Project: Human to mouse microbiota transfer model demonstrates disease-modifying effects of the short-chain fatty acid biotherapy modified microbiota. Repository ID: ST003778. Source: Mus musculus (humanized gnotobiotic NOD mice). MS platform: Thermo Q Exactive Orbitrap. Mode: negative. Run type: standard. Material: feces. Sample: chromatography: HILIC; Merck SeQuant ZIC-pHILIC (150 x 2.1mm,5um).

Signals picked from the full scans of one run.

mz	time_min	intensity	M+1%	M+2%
142.0660	4.36	2.4e5	-	-
105.0376	4.37	6.5e5	-	-
129.0920	4.39	4.2e6	-	-
130.0709	4.40	3.7e5	-	-
130.0824	4.40	3.4e5	-	-
391.3687	4.40	2.9e5	-	-
256.0590	4.40	2.2e5	-	-
171.0663	4.40	2.2e5	-	-
106.0409	4.42	1.4e6	-	-
253.0284	4.42	6.3e5	-	-
505.3278	4.42	4.8e5	44	-
252.9989	4.42	3.5e5	-	-
543.0840	4.42	2.6e5	-	-
109.0406	4.42	2.4e5	-	-
514.2834	4.43	1.3e6	32	8
713.4734	4.43	6.2e5	-	-
167.1077	4.43	3.0e5	-	-
130.0757	4.43	2.7e5	-	-
96.9696	4.45	4.3e5	-	-
159.0846	4.46	5.0e5	-	-
107.0501	4.46	4.7e5	-	-
453.2596	4.46	2.4e5	-	-
230.0821	4.48	2.4e5	-	-
253.1042	4.48	2.2e5	-	-
171.1026	4.49	7.7e5	17	-
233.0665	4.49	4.0e5	-	-
537.2415	4.53	2.4e5	-	-
121.0294	4.54	5.1e5	-	-
252.9996	4.57	2.5e5	-	-
253.0054	4.59	3.6e5	17	-
107.0362	4.63	2.2e5	-	-
106.0410	4.65	8.2e5	-	-
109.0407	4.65	2.3e5	-	-
187.1336	4.65	2.3e5	-	-
162.9600	4.70	4.0e5	-	-
253.0937	4.70	2.5e5	-	-
93.0345	4.74	3.7e5	-	-
139.0400	4.77	1.2e6	8	-
106.0409	4.79	1.1e6	-	-
172.1261	4.82	2.3e5	-	-
